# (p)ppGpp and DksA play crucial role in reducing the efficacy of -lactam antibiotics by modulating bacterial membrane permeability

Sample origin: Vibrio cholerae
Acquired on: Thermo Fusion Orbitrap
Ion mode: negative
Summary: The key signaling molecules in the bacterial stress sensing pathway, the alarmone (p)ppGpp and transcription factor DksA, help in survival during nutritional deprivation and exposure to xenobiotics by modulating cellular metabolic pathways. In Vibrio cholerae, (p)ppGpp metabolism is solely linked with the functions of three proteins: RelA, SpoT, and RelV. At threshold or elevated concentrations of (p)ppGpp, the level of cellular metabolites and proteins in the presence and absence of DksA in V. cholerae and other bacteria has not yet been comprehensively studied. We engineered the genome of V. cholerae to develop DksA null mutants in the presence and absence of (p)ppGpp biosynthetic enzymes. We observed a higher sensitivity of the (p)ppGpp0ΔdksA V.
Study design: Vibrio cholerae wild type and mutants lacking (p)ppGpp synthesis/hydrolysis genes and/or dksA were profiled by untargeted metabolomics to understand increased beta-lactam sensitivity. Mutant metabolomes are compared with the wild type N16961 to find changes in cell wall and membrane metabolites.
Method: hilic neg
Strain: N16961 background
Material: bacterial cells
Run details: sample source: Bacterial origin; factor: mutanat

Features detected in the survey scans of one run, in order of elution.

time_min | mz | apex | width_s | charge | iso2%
6.32 | 737.072 | 1.1e4 | 9 | - | -
6.32 | 281.005 | 9.6e3 | 16 | - | -
6.32 | 426.022 | 9.3e3 | 34 | - | -
6.32 | 517.037 | 9.2e3 | 16 | - | -
6.32 | 238.906 | 8.9e3 | 11 | - | -
6.32 | 639.012 | 8.3e3 | 11 | - | -
6.32 | 835.049 | 7.3e3 | 7 | - | -
6.32 | 709.359 | 7.1e3 | 7 | - | -
6.32 | 402.995 | 5.2e3 | 9 | - | -
6.35 | 221.067 | 6.1e4 | 11 | - | -
6.35 | 252.952 | 6.1e4 | 11 | - | -
6.35 | 236.957 | 5.1e4 | 11 | - | -
6.35 | 296.978 | 4.2e4 | 14 | - | -
6.35 | 113.035 | 3.7e4 | 9 | - | -
6.35 | 402.134 | 3.3e4 | 9 | - | -
6.35 | 358.948 | 3.0e4 | 14 | - | -
6.35 | 98.974 | 2.8e4 | 14 | - | -
6.35 | 285.086 | 2.6e4 | 7 | - | -
6.35 | 476.958 | 2.4e4 | 12 | - | -
6.35 | 143.035 | 2.4e4 | 11 | - | -
6.35 | 266.070 | 2.1e4 | 9 | - | -
6.35 | 281.088 | 2.0e4 | 9 | - | -
6.35 | 699.116 | 2.0e4 | 7 | - | -
6.35 | 575.019 | 1.8e4 | 9 | - | -
6.35 | 688.887 | 1.7e4 | 11 | - | -
6.35 | 554.308 | 1.6e4 | 11 | - | -
6.35 | 790.918 | 1.6e4 | 12 | - | -
6.35 | 263.077 | 1.4e4 | 11 | - | -
6.35 | 672.996 | 1.4e4 | 5 | - | -
6.35 | 169.877 | 1.3e4 | 32 | - | -
6.35 | 850.939 | 1.2e4 | 9 | - | -
6.35 | 574.936 | 1.2e4 | 11 | - | -
6.35 | 552.954 | 1.1e4 | 7 | - | -
6.35 | 390.901 | 1.1e4 | 11 | - | -
6.35 | 228.028 | 1.1e4 | 28 | - | -
6.35 | 196.951 | 1.1e4 | 11 | - | -
6.35 | 334.934 | 1.0e4 | 7 | - | -
6.35 | 888.895 | 8.8e3 | 11 | - | -
6.35 | 223.001 | 8.8e3 | 12 | - | -
6.35 | 599.019 | 8.8e3 | 11 | - | -
6.35 | 275.018 | 8.1e3 | 16 | - | -
6.35 | 95.025 | 7.1e3 | 55 | - | -
6.35 | 649.101 | 6.5e3 | 7 | - | -
6.38 | 556.165 | 4.0e4 | 7 | - | -
6.38 | 258.039 | 3.7e4 | 12 | - | -
6.38 | 752.962 | 2.9e4 | 12 | - | -
6.38 | 378.981 | 2.6e4 | 16 | - | -
6.38 | 670.033 | 2.4e4 | 7 | - | -
6.38 | 174.947 | 2.2e4 | 18 | - | -
6.38 | 572.056 | 1.7e4 | 7 | - | -
6.38 | 507.979 | 1.6e4 | 7 | - | -
6.38 | 259.073 | 1.2e4 | 14 | - | -
6.38 | 385.066 | 1.0e4 | 9 | - | -
6.38 | 198.017 | 1.0e4 | 30 | - | -
6.38 | 319.044 | 9.3e3 | 9 | - | -
6.38 | 96.981 | 8.7e3 | 12 | - | -
6.38 | 258.183 | 8.3e3 | 14 | - | -
6.38 | 197.895 | 8.2e3 | 7 | - | -
6.38 | 265.148 | 4.8e3 | 44 | - | -
6.40 | 349.982 | 5.1e4 | 9 | - | -
6.40 | 447.959 | 3.0e4 | 9 | - | -
6.40 | 726.842 | 2.4e4 | 12 | - | -
6.40 | 610.011 | 2.1e4 | 7 | - | -
6.40 | 512.034 | 1.8e4 | 7 | - | -
6.40 | 174.088 | 1.6e4 | 9 | - | -
6.40 | 545.936 | 1.5e4 | 7 | - | -
6.40 | 526.834 | 1.3e4 | 21 | - | -
6.40 | 485.915 | 1.1e4 | 7 | - | -
6.40 | 583.892 | 1.1e4 | 7 | - | -
6.40 | 334.008 | 1.1e4 | 9 | - | -
6.40 | 131.082 | 9.6e3 | 14 | - | -
6.40 | 287.981 | 9.3e3 | 7 | - | -
6.40 | 158.925 | 9.2e3 | 9 | - | -
6.40 | 140.035 | 5.2e3 | 43 | - | -
6.40 | 828.874 | 4.9e3 | 11 | - | -
6.43 | 628.865 | 3.6e4 | 14 | - | -
6.43 | 558.182 | 2.6e4 | 9 | - | -
6.43 | 180.931 | 1.7e4 | 23 | - | -
6.43 | 498.161 | 1.6e4 | 9 | - | -
6.43 | 387.092 | 1.6e4 | 7 | - | -
6.43 | 514.914 | 1.6e4 | 18 | - | -
6.43 | 271.105 | 1.4e4 | 7 | - | -
6.43 | 612.891 | 1.1e4 | 12 | - | -
6.43 | 662.766 | 1.1e4 | 14 | - | -
6.43 | 862.775 | 9.6e3 | 11 | - | -
6.43 | 297.244 | 8.6e3 | 55 | - | -
6.43 | 432.911 | 8.2e3 | 20 | - | -
6.43 | 748.824 | 7.9e3 | 12 | - | -
6.43 | 246.950 | 7.2e3 | 9 | - | -
6.43 | 774.944 | 6.5e3 | 11 | - | -
6.43 | 144.066 | 5.1e3 | 44 | - | -
6.46 | 428.856 | 3.8e4 | 23 | - | -
6.46 | 530.888 | 3.4e4 | 18 | - | -
6.46 | 564.789 | 2.7e4 | 9 | - | -
6.46 | 214.892 | 2.7e4 | 20 | - | -
6.46 | 216.928 | 2.1e4 | 21 | - | -
6.46 | 764.798 | 1.7e4 | 14 | - | -
6.46 | 666.821 | 1.5e4 | 11 | - | -
6.46 | 439.096 | 1.4e4 | 7 | - | -
6.46 | 700.722 | 1.1e4 | 11 | - | -
